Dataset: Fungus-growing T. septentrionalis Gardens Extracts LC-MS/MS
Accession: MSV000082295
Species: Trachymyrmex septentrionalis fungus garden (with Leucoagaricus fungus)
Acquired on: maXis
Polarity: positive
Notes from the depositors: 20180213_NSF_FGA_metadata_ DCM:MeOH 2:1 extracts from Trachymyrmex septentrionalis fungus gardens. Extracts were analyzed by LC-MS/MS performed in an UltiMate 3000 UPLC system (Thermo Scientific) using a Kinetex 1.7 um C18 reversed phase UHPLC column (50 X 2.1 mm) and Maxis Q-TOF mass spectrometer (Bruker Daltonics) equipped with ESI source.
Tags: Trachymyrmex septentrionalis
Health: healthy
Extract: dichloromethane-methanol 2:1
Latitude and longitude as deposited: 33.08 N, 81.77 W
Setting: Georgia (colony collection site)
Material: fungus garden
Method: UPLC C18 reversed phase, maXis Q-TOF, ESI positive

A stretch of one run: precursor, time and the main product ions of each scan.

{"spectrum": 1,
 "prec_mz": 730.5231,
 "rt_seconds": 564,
 "Mz": [730.5200, 667.5304, 589.5174, 555.4014, 478.3189, 477.3062, 425.2754, 424.2727, 424.2534, 417.2959, 396.2885, 391.2659, 383.2152, 382.2137, 368.2088, 350.1965, 342.2441, 341.2223, 296.1459, 294.1319, 293.1680, 250.1396, 235.0928, 184.0694, 182.0811, 172.1813, 164.1545, 124.0475],
 "relInt": [100, 11, 20, 11, 14, 21, 14, 10, 9, 13, 9, 13, 14, 16, 12, 12, 10, 12, 12, 33, 21, 31, 9, 30, 13, 9, 9, 10]}

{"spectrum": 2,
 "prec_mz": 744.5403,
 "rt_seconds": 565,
 "Mz": [744.5357, 742.5167, 741.4925, 740.5676, 685.5239, 684.5162, 682.4832, 666.5328, 633.4028, 632.4136, 573.4067, 572.3899, 521.2993, 461.2712, 324.1427, 309.1563, 308.1472, 306.1354, 305.1728, 292.1508, 290.1364, 280.1446, 267.2640, 262.1440, 244.1296, 234.1566, 184.0755, 105.0552],
 "relInt": [100, 12, 3, 2, 7, 18, 2, 2, 5, 9, 4, 12, 3, 3, 2, 5, 24, 3, 6, 2, 6, 3, 2, 5, 2, 2, 4, 2]}

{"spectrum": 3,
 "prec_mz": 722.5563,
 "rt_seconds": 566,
 "Mz": [720.5131, 719.5134, 554.4014, 551.3123, 424.2690, 327.0808, 324.1440, 312.1481, 309.1971, 309.1526, 308.1490, 306.1332, 294.1323, 291.1478, 290.1382, 288.1179, 281.1586, 280.1479, 262.1501, 252.1602, 250.1408, 244.1323, 234.1500, 216.1340, 211.0512, 192.0664, 150.0859, 125.0568],
 "relInt": [6, 7, 9, 7, 14, 20, 9, 6, 8, 30, 100, 12, 16, 7, 26, 10, 9, 7, 17, 6, 14, 27, 27, 16, 8, 7, 7, 6]}

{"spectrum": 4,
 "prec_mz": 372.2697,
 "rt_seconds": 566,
 "Mz": [372.2656, 368.4248, 305.9765, 304.3720, 302.1930, 301.2451, 279.2081, 230.1209, 190.8965, 163.0409, 162.1379, 162.0316],
 "relInt": [100, 10, 14, 9, 13, 7, 15, 18, 13, 18, 6, 16]}

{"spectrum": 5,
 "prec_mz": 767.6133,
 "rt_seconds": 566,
 "Mz": [767.6075, 719.5046, 599.4922, 579.3464, 579.2058, 536.3938, 528.3533, 512.3733, 327.1641, 326.1588, 320.1758, 309.1490, 308.1525, 294.1339, 293.1019, 290.1306, 271.1077, 262.1446, 248.1341, 234.1504, 228.1102, 217.1043, 184.0740, 179.0348, 173.1372, 164.0075, 137.1170, 96.0859],
 "relInt": [22, 17, 12, 11, 15, 11, 12, 16, 12, 36, 12, 29, 100, 21, 21, 19, 14, 46, 14, 14, 12, 20, 54, 12, 17, 13, 16, 25]}

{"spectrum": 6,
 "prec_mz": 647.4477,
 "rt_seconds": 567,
 "Mz": [647.4473, 589.4317, 588.4214, 587.4293, 587.3691, 538.3509, 537.3351, 536.3234, 535.3193, 477.3086, 476.3142, 475.2992, 474.2944, 423.1988, 363.1805, 350.1591, 294.0573, 286.1418, 229.0694, 222.1611, 214.0921, 213.0768, 212.0580, 211.0586, 194.1232, 193.0483, 165.0562, 151.0389],
 "relInt": [100, 3, 3, 19, 5, 6, 6, 6, 21, 4, 5, 22, 10, 9, 8, 4, 3, 3, 5, 3, 3, 5, 3, 28, 4, 7, 3, 3]}

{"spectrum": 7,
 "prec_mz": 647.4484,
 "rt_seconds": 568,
 "Mz": [647.4441, 589.4230, 588.4225, 587.4250, 541.9841, 537.3362, 536.3157, 535.3223, 535.2466, 486.9316, 475.2977, 425.2109, 424.2192, 423.1953, 391.2826, 363.1717, 319.1810, 318.1800, 213.0735, 212.0898, 212.0642, 211.0610, 195.0668, 194.0513, 193.0458, 185.0891, 165.0541, 121.0569],
 "relInt": [100, 5, 8, 9, 4, 5, 12, 28, 4, 4, 24, 4, 4, 16, 5, 8, 4, 4, 7, 4, 5, 29, 8, 4, 10, 4, 5, 4]}

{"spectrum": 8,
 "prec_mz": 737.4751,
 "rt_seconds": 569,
 "Mz": [737.4767, 735.5172, 735.4337, 734.4147, 719.5392, 695.4550, 657.5356, 627.4488, 600.5049, 599.5093, 576.4297, 575.4205, 420.2785, 392.2570, 380.0943, 337.2794, 325.2921, 308.1484, 306.1587, 306.1258, 290.1361, 269.1505, 252.1456, 251.1371, 248.1224, 240.1045, 210.0495, 164.0011],
 "relInt": [100, 1, 1, 2, 1, 1, 1, 1, 2, 3, 2, 3, 1, 1, 1, 1, 1, 8, 1, 2, 2, 1, 1, 1, 1, 1, 1, 1]}

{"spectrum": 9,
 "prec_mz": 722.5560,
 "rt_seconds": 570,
 "Mz": [579.3859, 310.1535, 309.1445, 308.1534, 308.0964, 306.1412, 290.1439, 290.1089, 288.1251, 280.1591, 272.1410, 262.1427, 261.1093, 251.0955, 251.0404, 248.1315, 245.1810, 245.1532, 244.1303, 235.1493, 234.1559, 234.0980, 218.1534, 216.1468, 190.1609, 173.1427, 165.1584, 150.0974],
 "relInt": [9, 9, 11, 100, 9, 11, 30, 12, 8, 17, 17, 47, 8, 21, 9, 14, 7, 10, 21, 10, 20, 8, 7, 40, 9, 7, 8, 7]}

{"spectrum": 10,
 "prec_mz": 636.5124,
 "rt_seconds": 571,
 "Mz": [579.3904, 470.2151, 454.2235, 280.1140, 265.1235, 264.1227, 263.1044, 262.1052, 238.0883, 236.1255, 234.1126, 225.0748, 221.1116, 221.0935, 220.0939, 218.1157, 216.0965, 207.0790, 193.0811, 192.1337, 192.1026, 191.1177, 190.1194, 163.1075, 150.0873, 145.0949, 121.0604, 107.0454],
 "relInt": [5, 6, 6, 18, 19, 100, 11, 51, 5, 40, 10, 6, 9, 8, 55, 22, 8, 6, 10, 27, 6, 10, 25, 13, 21, 5, 5, 5]}

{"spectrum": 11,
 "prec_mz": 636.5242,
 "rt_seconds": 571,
 "Mz": [634.4233, 633.3810, 396.2873, 281.1262, 280.1159, 265.1241, 264.1188, 263.1134, 262.1054, 262.0247, 238.0831, 236.1288, 221.0995, 220.1300, 220.0946, 218.1149, 216.1050, 192.1348, 191.1287, 191.1049, 190.1212, 166.1261, 165.1277, 165.0554, 163.1347, 163.1092, 150.0942, 107.0459],
 "relInt": [3, 3, 3, 3, 9, 10, 100, 16, 47, 4, 4, 9, 5, 8, 37, 18, 14, 13, 5, 10, 17, 5, 9, 3, 3, 8, 9, 4]}

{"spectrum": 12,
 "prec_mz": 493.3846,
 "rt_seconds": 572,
 "Mz": [493.3839, 452.7995, 426.8019, 426.7072, 408.7910, 406.7819, 403.1489, 383.2656, 382.2648, 381.7969, 381.2603, 379.0727, 372.8005, 363.7819, 336.8081, 316.8094, 301.7837, 273.7943, 270.1406, 269.1352, 263.8675, 251.1546, 223.1633, 223.1311, 177.0834, 161.0932, 127.0350],
 "relInt": [86, 2, 3, 3, 7, 2, 2, 5, 10, 2, 100, 2, 2, 4, 3, 3, 2, 3, 3, 27, 5, 3, 4, 6, 3, 2, 3]}

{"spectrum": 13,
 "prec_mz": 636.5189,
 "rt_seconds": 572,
 "Mz": [339.2861, 309.3287, 282.1357, 280.1158, 265.1257, 264.1211, 264.0652, 263.1116, 262.1068, 236.1257, 225.0824, 220.1321, 220.0989, 218.1168, 209.1127, 208.1317, 193.1417, 192.1372, 191.1044, 190.1230, 190.0869, 181.1240, 168.1006, 165.1255, 163.1933, 163.1113, 150.0880, 121.0650],
 "relInt": [3, 4, 7, 6, 13, 100, 3, 5, 17, 19, 4, 4, 12, 22, 4, 3, 8, 22, 3, 36, 6, 4, 3, 6, 3, 15, 10, 5]}

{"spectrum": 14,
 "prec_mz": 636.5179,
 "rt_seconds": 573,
 "Mz": [579.3712, 282.1311, 265.1242, 265.0969, 264.1219, 254.1375, 246.1095, 238.1356, 237.1331, 237.1118, 236.1256, 234.1167, 221.1380, 220.1071, 219.1210, 218.1167, 207.0650, 193.1400, 192.1365, 190.1210, 165.1234, 163.1114, 151.0950, 150.0904, 125.0260, 99.0571],
 "relInt": [3, 8, 21, 4, 100, 2, 2, 3, 2, 2, 15, 2, 3, 3, 2, 12, 2, 2, 33, 17, 5, 15, 3, 9, 2, 2]}

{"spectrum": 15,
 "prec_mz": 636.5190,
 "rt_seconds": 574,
 "Mz": [634.4717, 282.1293, 280.1151, 265.1262, 264.1225, 263.1402, 262.1058, 246.1073, 238.1420, 236.1270, 225.0753, 220.1342, 218.1181, 208.1362, 194.1407, 193.1372, 192.1375, 191.1259, 190.1199, 178.1205, 168.0934, 165.1245, 164.1110, 164.0996, 163.1089, 162.1297, 150.0912, 107.0501],
 "relInt": [3, 8, 3, 24, 100, 3, 8, 4, 4, 24, 7, 3, 14, 4, 3, 7, 48, 6, 41, 3, 2, 11, 3, 2, 13, 5, 9, 11]}

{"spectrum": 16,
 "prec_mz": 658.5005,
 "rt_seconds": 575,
 "Mz": [658.5059, 656.4871, 656.2698, 601.4442, 547.3806, 546.3776, 545.3719, 544.3571, 470.8102, 435.2545, 434.2517, 417.2468, 416.2454, 350.2412, 322.1334, 320.1876, 269.1023, 241.0704, 228.1033, 225.0692, 223.0919, 191.1078, 182.0825, 179.0655, 147.0968, 143.0737, 123.1151, 121.1013],
 "relInt": [100, 11, 1, 2, 8, 33, 2, 1, 1, 3, 13, 1, 2, 1, 2, 1, 1, 1, 1, 4, 2, 1, 1, 1, 1, 1, 1, 1]}

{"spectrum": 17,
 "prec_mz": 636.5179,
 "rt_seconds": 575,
 "Mz": [579.3808, 401.2165, 371.1980, 327.0745, 325.2126, 316.1895, 310.3112, 280.1181, 266.1183, 265.1210, 264.1219, 254.1353, 246.1154, 236.1271, 225.0673, 220.1397, 218.1162, 194.1334, 193.1414, 192.1383, 190.1198, 168.1027, 165.1090, 164.1135, 163.1103, 150.0927, 147.1233, 121.0624],
 "relInt": [3, 3, 3, 3, 4, 3, 8, 3, 5, 11, 100, 4, 4, 13, 7, 5, 8, 4, 6, 15, 19, 5, 4, 4, 16, 3, 4, 4]}

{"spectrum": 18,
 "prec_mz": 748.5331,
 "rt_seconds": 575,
 "Mz": [748.5298, 746.5319, 745.5771, 745.5337, 744.5501, 689.5165, 688.5283, 667.5353, 666.5255, 637.4299, 576.3842, 554.3856, 535.3127, 442.2764, 424.2726, 420.2771, 331.1649, 312.1397, 296.2246, 269.0575, 264.1705, 246.1012, 228.2022, 227.0855, 184.0869, 182.0828, 154.0867, 111.0594],
 "relInt": [100, 10, 13, 16, 14, 26, 46, 13, 18, 9, 19, 11, 10, 10, 8, 9, 8, 8, 12, 9, 9, 9, 8, 9, 16, 12, 8, 11]}

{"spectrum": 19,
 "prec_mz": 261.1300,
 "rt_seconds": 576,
 "Mz": [261.1299, 243.2133, 238.8879, 204.1391, 200.8670, 165.1170, 149.0692, 125.0694],
 "relInt": [100, 7, 5, 8, 7, 4, 10, 13]}

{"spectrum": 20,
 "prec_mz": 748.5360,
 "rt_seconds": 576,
 "Mz": [748.5356, 745.5330, 689.5142, 688.5145, 667.5411, 666.5327, 577.3917, 576.4772, 576.3842, 554.4323, 482.3892, 465.2582, 442.2650, 424.3405, 424.2687, 321.1211, 312.2214, 312.1519, 301.2162, 295.1781, 294.2092, 264.9502, 262.2554, 262.1439, 246.0914, 211.0487, 200.0939, 183.0717],
 "relInt": [100, 15, 26, 56, 14, 19, 11, 10, 26, 15, 10, 11, 12, 12, 13, 10, 13, 14, 10, 11, 11, 14, 10, 12, 15, 11, 20, 10]}

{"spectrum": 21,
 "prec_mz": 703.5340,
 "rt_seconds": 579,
 "Mz": [632.4604, 594.3903, 498.4011, 438.2794, 426.3194, 425.3250, 424.3172, 409.2892, 353.2834, 353.2611, 338.2480, 337.2333, 307.2233, 281.2107, 266.1799, 265.1775, 264.1228, 260.1118, 249.1459, 216.1342, 209.1499, 195.1711, 193.1198, 184.0682, 178.0971, 177.0873, 140.0644, 121.1013],
 "relInt": [3, 3, 3, 5, 3, 6, 4, 4, 3, 3, 3, 42, 3, 3, 3, 48, 3, 3, 6, 4, 4, 3, 35, 3, 5, 100, 2, 3]}

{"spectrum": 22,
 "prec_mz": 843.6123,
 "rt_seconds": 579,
 "Mz": [843.6014, 783.6207, 783.5729, 761.6093, 742.5140, 691.5654, 602.4394, 585.4815, 552.7804, 511.1639, 407.2897, 388.1743, 346.1709, 346.1581, 341.1000, 338.0220, 337.0914, 311.1143, 306.2037, 300.1682, 299.0975, 293.0991, 264.0968, 258.0131, 243.1691, 193.1337, 161.1380, 158.0802],
 "relInt": [100, 26, 13, 25, 10, 14, 11, 11, 13, 12, 13, 11, 16, 10, 10, 10, 15, 18, 13, 13, 15, 11, 11, 11, 14, 12, 21, 14]}

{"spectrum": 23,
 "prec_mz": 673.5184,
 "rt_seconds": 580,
 "Mz": [630.3741, 629.3764, 576.5135, 575.5053, 532.1179, 497.3827, 425.3214, 354.2860, 353.2629, 349.8586, 338.2357, 337.2374, 281.2237, 265.1786, 264.2697, 249.1443, 194.1216, 193.1183, 191.0952, 179.0985, 179.0793, 178.0833, 177.0875, 153.0874, 135.1151, 95.0726],
 "relInt": [4, 3, 6, 4, 2, 8, 3, 3, 3, 2, 6, 45, 2, 23, 2, 3, 5, 30, 3, 4, 2, 3, 100, 2, 2, 2]}

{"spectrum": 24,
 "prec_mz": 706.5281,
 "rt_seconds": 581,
 "Mz": [706.5268, 702.9821, 611.4982, 594.3962, 593.3619, 582.3989, 550.4008, 538.3484, 497.3864, 492.3221, 438.2879, 420.2722, 410.3004, 392.2896, 362.1915, 338.2363, 337.2312, 292.1974, 283.0587, 281.2040, 266.1829, 265.2572, 265.1751, 248.1154, 193.1153, 178.0896, 177.0856, 98.0626],
 "relInt": [100, 17, 18, 43, 10, 10, 11, 12, 11, 10, 14, 12, 11, 11, 20, 12, 28, 13, 16, 17, 14, 11, 48, 10, 18, 10, 26, 10]}

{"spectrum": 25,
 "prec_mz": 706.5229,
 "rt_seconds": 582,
 "Mz": [706.5259, 704.5135, 703.5060, 703.0095, 622.0333, 595.4060, 594.3995, 590.7492, 550.4161, 548.4052, 482.2744, 449.3440, 436.2752, 418.2552, 408.2061, 402.2641, 392.3276, 355.0630, 353.1619, 337.2313, 334.1985, 327.0653, 319.1765, 318.2042, 271.2338, 265.1727, 184.0878, 139.1086],
 "relInt": [100, 22, 17, 25, 13, 37, 58, 14, 24, 18, 31, 16, 15, 18, 22, 12, 18, 13, 13, 20, 13, 12, 13, 12, 13, 29, 37, 11]}

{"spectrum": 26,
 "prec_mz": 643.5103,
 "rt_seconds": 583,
 "Mz": [499.3855, 498.3888, 497.3795, 409.2863, 353.2603, 338.2350, 337.2333, 265.1743, 194.1220, 193.1177, 178.0875, 177.0870],
 "relInt": [3, 5, 14, 3, 4, 9, 41, 3, 6, 52, 7, 100]}

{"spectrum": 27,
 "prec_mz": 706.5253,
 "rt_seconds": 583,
 "Mz": [706.5251, 704.0333, 622.0574, 607.4753, 595.3893, 594.4071, 551.3547, 548.3818, 493.3454, 492.3310, 482.2746, 438.2762, 408.2083, 392.2794, 362.1959, 356.2041, 318.2106, 316.1914, 290.1316, 265.1780, 234.1581, 209.0920, 202.1311, 193.1170, 184.0985, 177.0943, 135.1198, 130.0586],
 "relInt": [100, 8, 12, 8, 23, 30, 10, 8, 11, 11, 11, 10, 8, 11, 12, 9, 16, 8, 8, 10, 10, 8, 10, 14, 9, 13, 12, 8]}

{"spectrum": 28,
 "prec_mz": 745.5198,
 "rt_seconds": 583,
 "Mz": [745.5202, 743.6021, 743.5728, 742.5008, 741.4930, 704.4105, 702.4552, 701.4697, 701.4241, 689.5308, 682.4951, 633.4091, 606.4386, 601.5140, 600.4979, 575.4354, 503.2623, 486.7039, 399.1343, 311.1371, 281.1361, 264.1545, 249.1341, 242.1972, 233.2280, 175.1547, 168.1436, 150.1344],
 "relInt": [100, 8, 7, 15, 17, 7, 6, 9, 11, 6, 6, 11, 6, 23, 13, 8, 6, 6, 6, 6, 6, 6, 6, 6, 6, 7, 6, 7]}

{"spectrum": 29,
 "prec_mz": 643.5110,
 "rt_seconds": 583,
 "Mz": [586.5110, 498.3763, 497.3777, 409.2877, 353.2588, 339.2339, 338.2322, 337.2325, 266.1878, 265.1762, 209.1540, 193.1176, 179.1021, 178.0898, 177.0866],
 "relInt": [2, 4, 17, 4, 6, 3, 7, 57, 2, 3, 3, 50, 4, 9, 100]}

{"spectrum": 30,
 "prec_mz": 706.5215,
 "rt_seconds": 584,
 "Mz": [706.5206, 606.5112, 595.3963, 594.4146, 562.5038, 550.4107, 548.3964, 529.3704, 492.3380, 482.2704, 448.3363, 418.2602, 400.2538, 392.2853, 362.1911, 338.2549, 334.1899, 334.1326, 288.1455, 279.1090, 265.1261, 245.1124, 243.2010, 220.1798, 184.0728, 177.0942, 147.0724, 115.9667],
 "relInt": [100, 8, 18, 25, 9, 10, 11, 8, 8, 8, 9, 11, 10, 10, 15, 12, 8, 8, 8, 9, 8, 9, 10, 8, 9, 12, 10, 13]}

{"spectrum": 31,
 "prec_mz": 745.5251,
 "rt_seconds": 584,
 "Mz": [745.5282, 743.5479, 743.4977, 742.5087, 742.4315, 701.4490, 646.5592, 634.4031, 633.4037, 603.5221, 601.5278, 600.4948, 554.4412, 339.2869, 321.1960, 309.1233, 309.0968, 307.2101, 300.1987, 295.0782, 264.2417, 235.1393, 212.1165, 191.1082, 151.1510, 137.1364, 109.0987, 95.0839],
 "relInt": [100, 13, 20, 18, 16, 26, 15, 10, 25, 11, 23, 35, 10, 10, 10, 15, 11, 13, 10, 19, 14, 17, 10, 11, 15, 20, 13, 15]}

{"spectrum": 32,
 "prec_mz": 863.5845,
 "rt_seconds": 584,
 "Mz": [863.5865, 861.5684, 844.4230, 804.5886, 803.5662, 801.5690, 801.5324, 622.4933, 601.5919, 579.2943, 552.0345, 546.1660, 491.1618, 488.9037, 398.9805, 378.1490, 377.2446, 367.1725, 311.2448, 311.1101, 298.2106, 294.1758, 293.0970, 283.0176, 233.0788, 231.2051, 152.9495, 119.0767],
 "relInt": [100, 28, 11, 11, 12, 13, 11, 9, 11, 9, 12, 14, 13, 9, 10, 9, 10, 14, 11, 15, 10, 9, 14, 13, 9, 10, 9, 15]}

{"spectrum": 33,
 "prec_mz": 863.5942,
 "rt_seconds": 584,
 "Mz": [863.5814, 861.5585, 805.5520, 804.5599, 803.5780, 801.5657, 761.6188, 745.5163, 695.3043, 635.3904, 607.4199, 567.4240, 520.4100, 472.1228, 410.2383, 389.2024, 354.2545, 311.1010, 309.0968, 299.2241, 294.1098, 293.1642, 293.0981, 245.0894, 190.1191, 146.9870, 145.0977, 135.0344],
 "relInt": [100, 21, 13, 16, 12, 10, 9, 11, 11, 10, 10, 8, 9, 11, 8, 10, 10, 19, 16, 8, 9, 8, 20, 10, 12, 10, 9, 11]}

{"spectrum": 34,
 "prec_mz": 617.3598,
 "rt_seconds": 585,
 "Mz": [569.2892, 540.0087, 514.4412, 508.7777, 477.9664, 449.2180, 430.3118, 393.9264, 352.1257, 351.1164, 336.3313, 335.0882, 335.0578, 334.1024, 333.1139, 317.0931, 291.1092, 286.1333, 275.0597, 237.8755, 226.9163, 221.1731, 220.1737, 219.2293, 219.1707, 168.0086, 149.0565, 117.0692],
 "relInt": [7, 10, 8, 7, 6, 5, 6, 8, 11, 15, 5, 12, 10, 11, 13, 6, 9, 6, 8, 9, 7, 7, 27, 7, 100, 5, 6, 8]}

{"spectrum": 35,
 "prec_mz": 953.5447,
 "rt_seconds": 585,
 "Mz": [823.4139, 785.4115, 733.3951, 732.4261, 731.4167, 677.3862, 676.3477, 675.3454, 675.2488, 621.2750, 620.2915, 619.3623, 619.2905, 619.1954, 569.2248, 565.2309, 565.1890, 564.2361, 563.4718, 563.2277, 527.3142, 471.2447, 415.1809, 399.1945, 243.1020, 205.1225, 163.1140, 149.0653],
 "relInt": [6, 6, 5, 16, 29, 7, 24, 19, 9, 6, 18, 6, 33, 7, 7, 7, 5, 34, 5, 100, 11, 10, 27, 5, 5, 6, 19, 12]}

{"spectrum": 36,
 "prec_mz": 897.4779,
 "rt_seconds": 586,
 "Mz": [732.4079, 711.3076, 711.2579, 676.3568, 675.3484, 621.3016, 620.2909, 619.2871, 565.2427, 564.2307, 563.2274, 513.2367, 472.2278, 471.2496, 457.1918, 421.2215, 417.1722, 415.1747, 269.1588, 219.1748, 219.0997, 215.1429, 205.1238, 189.0842, 163.1095, 159.0795, 149.0572, 107.0473],
 "relInt": [10, 10, 12, 22, 26, 10, 19, 55, 10, 29, 100, 13, 9, 10, 7, 6, 9, 14, 7, 8, 6, 6, 24, 7, 26, 10, 10, 27]}

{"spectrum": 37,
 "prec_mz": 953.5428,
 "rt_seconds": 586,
 "Mz": [841.4626, 768.3415, 734.4153, 733.4422, 732.4200, 731.4204, 731.2852, 729.2869, 712.2934, 711.2685, 677.3972, 676.3848, 675.3532, 622.3177, 620.2861, 619.2933, 565.2255, 564.2317, 563.2277, 563.1802, 547.0581, 471.2298, 415.1768, 301.6696, 255.1054, 205.1252, 165.1121, 107.0516],
 "relInt": [9, 9, 10, 11, 27, 38, 10, 16, 19, 18, 12, 29, 69, 9, 20, 98, 26, 47, 100, 11, 11, 11, 26, 15, 18, 23, 12, 19]}

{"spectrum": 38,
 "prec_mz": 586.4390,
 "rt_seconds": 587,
 "Mz": [586.4318, 532.3704, 531.3880, 530.3745, 476.3146, 475.3188, 474.3123, 474.1838, 473.0330, 419.2574, 418.2544, 363.1896, 362.1802, 361.8697, 342.2138, 324.2049, 306.1319, 286.1537, 281.2651, 147.1159],
 "relInt": [8, 4, 5, 25, 4, 32, 100, 3, 3, 12, 54, 3, 9, 2, 5, 3, 4, 4, 2, 2]}

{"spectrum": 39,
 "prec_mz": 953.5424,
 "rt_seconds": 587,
 "Mz": [848.6646, 823.3886, 732.4144, 731.4060, 731.1736, 729.2917, 711.2815, 676.3492, 675.3514, 621.2889, 620.3055, 619.2923, 619.0923, 564.2350, 563.2263, 507.9675, 483.2299, 472.2493, 471.2368, 452.5004, 415.1786, 404.1816, 287.1591, 249.1078, 231.1014, 205.1273, 163.1073, 149.0584],
 "relInt": [8, 11, 18, 33, 10, 10, 11, 31, 61, 12, 36, 63, 7, 26, 100, 7, 7, 12, 20, 7, 7, 7, 7, 8, 10, 10, 15, 7]}

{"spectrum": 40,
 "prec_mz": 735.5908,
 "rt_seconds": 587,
 "Mz": [735.5806, 733.4478, 732.4639, 732.4225, 652.5367, 651.5346, 623.4677, 539.3880, 522.3835, 521.4019, 511.3394, 493.4048, 474.3108, 409.2664, 408.1111, 392.2555, 391.2566, 363.2615, 337.2614, 280.1255, 279.1334, 252.1375, 251.1344, 233.1282, 224.1196, 205.1359, 164.1167, 163.1110],
 "relInt": [18, 4, 9, 9, 5, 11, 10, 6, 10, 30, 6, 7, 5, 20, 6, 21, 100, 9, 6, 7, 22, 5, 12, 7, 5, 6, 11, 5]}

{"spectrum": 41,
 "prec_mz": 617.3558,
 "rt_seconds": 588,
 "Mz": [576.2213, 551.3049, 540.0278, 539.9936, 539.9458, 493.1890, 475.1749, 430.2072, 377.1456, 359.1124, 352.1494, 351.1245, 337.1212, 335.1539, 334.1106, 333.1131, 331.1269, 321.0806, 319.0621, 291.1051, 220.1634, 219.2619, 219.2403, 219.1754, 213.0056, 205.1175, 203.1439, 150.0636],
 "relInt": [4, 4, 4, 6, 4, 4, 6, 4, 5, 5, 6, 11, 7, 4, 4, 22, 4, 5, 6, 10, 4, 5, 6, 100, 5, 6, 4, 5]}

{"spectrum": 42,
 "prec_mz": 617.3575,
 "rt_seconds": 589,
 "Mz": [589.8268, 571.2954, 561.4911, 540.0072, 521.1595, 477.9925, 476.1777, 475.1753, 455.9880, 445.1712, 413.9908, 351.1240, 339.1433, 334.1123, 333.1143, 332.1106, 331.0066, 317.1002, 291.1103, 289.1291, 266.1004, 232.0278, 220.1772, 219.1749, 214.9944, 205.1221, 201.0952, 163.1047],
 "relInt": [7, 10, 5, 17, 7, 8, 6, 5, 14, 7, 7, 40, 7, 5, 11, 6, 5, 8, 5, 6, 5, 5, 26, 100, 7, 5, 6, 8]}

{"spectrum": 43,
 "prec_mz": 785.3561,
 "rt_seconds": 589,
 "Mz": [783.5687, 783.5247, 782.1561, 751.4272, 674.4838, 621.2866, 620.2966, 620.2773, 619.3614, 619.2854, 604.5120, 565.2176, 564.2208, 563.2323, 507.3658, 416.1821, 415.1638, 392.2807, 249.1107, 219.1752, 209.0012, 205.1149, 184.0712, 179.0669, 164.1172, 149.0487, 141.0618, 107.0465],
 "relInt": [8, 14, 8, 14, 11, 8, 11, 8, 9, 10, 9, 10, 28, 72, 12, 12, 12, 9, 10, 9, 8, 12, 100, 10, 13, 11, 12, 29]}

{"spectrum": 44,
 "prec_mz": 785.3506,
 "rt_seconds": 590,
 "Mz": [783.5916, 783.2344, 782.5962, 711.2678, 680.5490, 620.2839, 619.2908, 575.4924, 564.2278, 563.2227, 417.3170, 415.1839, 361.0200, 351.1602, 342.1324, 293.0923, 233.1844, 219.1727, 207.9990, 186.0762, 185.0768, 184.0701, 167.0464, 164.1111, 149.0586, 133.0912, 125.0500, 107.0466],
 "relInt": [8, 9, 6, 6, 7, 8, 18, 6, 8, 22, 9, 12, 5, 6, 9, 6, 7, 5, 12, 7, 8, 100, 6, 8, 11, 7, 11, 16]}

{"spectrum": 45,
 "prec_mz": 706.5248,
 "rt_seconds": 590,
 "Mz": [706.5238, 703.0114, 608.4910, 595.4002, 594.3993, 545.8718, 538.3439, 492.3323, 483.2770, 482.2745, 464.2679, 437.2707, 436.2746, 419.2504, 390.1896, 362.1898, 344.2045, 344.1826, 336.2196, 336.1809, 306.1301, 301.1782, 300.2032, 268.0507, 265.1844, 208.0620, 163.1087, 109.0668],
 "relInt": [100, 23, 14, 22, 49, 14, 13, 11, 15, 19, 21, 22, 14, 12, 20, 32, 15, 12, 42, 11, 12, 16, 14, 14, 12, 12, 13, 14]}

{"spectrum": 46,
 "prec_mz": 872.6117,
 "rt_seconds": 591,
 "Mz": [870.6144, 868.6929, 816.6085, 814.6061, 812.5992, 787.0209, 761.5428, 704.4651, 700.4621, 657.4188, 532.3362, 502.3083, 434.2306, 433.2813, 402.2172, 398.1916, 380.1706, 364.3242, 360.1194, 359.1553, 357.1668, 356.2047, 356.1751, 317.1334, 254.1543, 243.0866, 222.0954, 175.1405],
 "relInt": [100, 20, 15, 20, 58, 17, 26, 18, 17, 20, 15, 27, 16, 21, 21, 15, 26, 24, 16, 19, 16, 18, 19, 17, 23, 20, 27, 20]}

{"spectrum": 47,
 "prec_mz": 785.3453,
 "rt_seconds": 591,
 "Mz": [781.5818, 727.5645, 725.6343, 620.3158, 619.2870, 564.2539, 564.2206, 563.2241, 533.3467, 431.0815, 336.1670, 309.2428, 305.2988, 297.1128, 274.2047, 247.1036, 219.1725, 205.1254, 201.0959, 185.0757, 184.1110, 184.0747, 174.1244, 156.0761, 133.0998, 124.9981, 121.0646, 107.0534],
 "relInt": [11, 12, 9, 10, 11, 10, 11, 32, 10, 9, 8, 9, 10, 9, 8, 8, 24, 14, 9, 24, 9, 100, 9, 10, 11, 13, 8, 13]}

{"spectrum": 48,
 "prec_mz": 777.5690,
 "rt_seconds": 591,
 "Mz": [775.5973, 775.5316, 775.3583, 750.2006, 717.5146, 717.4390, 666.4613, 664.4285, 663.4513, 535.9349, 509.2976, 391.3209, 371.0992, 367.1797, 320.0868, 314.9926, 314.1521, 285.0901, 267.1461, 267.1050, 250.0955, 249.0619, 236.1152, 221.0782, 184.0759, 179.0788, 146.9916, 102.0629],
 "relInt": [43, 61, 28, 30, 58, 27, 25, 32, 33, 28, 30, 25, 28, 25, 30, 24, 31, 25, 27, 100, 26, 32, 23, 63, 35, 26, 26, 39]}

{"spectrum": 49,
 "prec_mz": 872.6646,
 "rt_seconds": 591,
 "Mz": [870.6392, 814.6268, 814.1192, 813.6118, 813.4604, 812.5781, 812.5284, 811.5737, 760.5088, 700.4588, 700.3651, 649.5392, 433.9590, 419.2705, 381.0980, 362.1488, 345.1113, 335.1298, 334.1709, 331.1720, 291.1122, 265.1013, 226.1639, 226.1304, 215.1823, 207.1398, 151.0383, 131.0244],
 "relInt": [100, 32, 36, 64, 49, 66, 49, 40, 67, 57, 34, 33, 38, 35, 45, 86, 40, 32, 61, 32, 36, 35, 35, 38, 48, 39, 63, 34]}

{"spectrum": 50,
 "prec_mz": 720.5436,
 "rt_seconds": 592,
 "Mz": [609.4189, 609.3406, 608.4080, 608.3059, 606.4699, 565.4501, 549.4873, 549.4047, 548.4305, 548.3574, 497.3061, 496.3545, 496.2990, 496.2359, 436.2674, 436.2137, 436.1838, 390.2576, 324.1472, 281.1601, 278.1445, 263.1597, 234.1451, 234.1047, 232.1364, 189.1531, 157.1204, 150.0512],
 "relInt": [36, 11, 100, 26, 9, 11, 11, 10, 15, 9, 13, 19, 40, 29, 17, 10, 9, 15, 32, 11, 45, 10, 15, 18, 11, 10, 10, 10]}

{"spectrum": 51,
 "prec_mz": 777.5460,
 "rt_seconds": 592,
 "Mz": [775.6814, 775.5435, 775.4430, 775.3160, 717.5529, 717.4572, 665.4628, 665.3947, 591.4132, 575.4952, 429.2700, 391.2679, 381.1599, 355.1204, 285.1293, 282.9870, 279.1509, 267.1091, 265.1245, 249.1101, 247.0840, 239.0780, 222.0954, 219.0865, 194.1462, 193.0396, 184.0889, 156.0364],
 "relInt": [18, 100, 13, 21, 21, 15, 14, 17, 15, 18, 16, 15, 14, 17, 14, 17, 17, 38, 16, 35, 15, 15, 14, 14, 23, 15, 40, 19]}
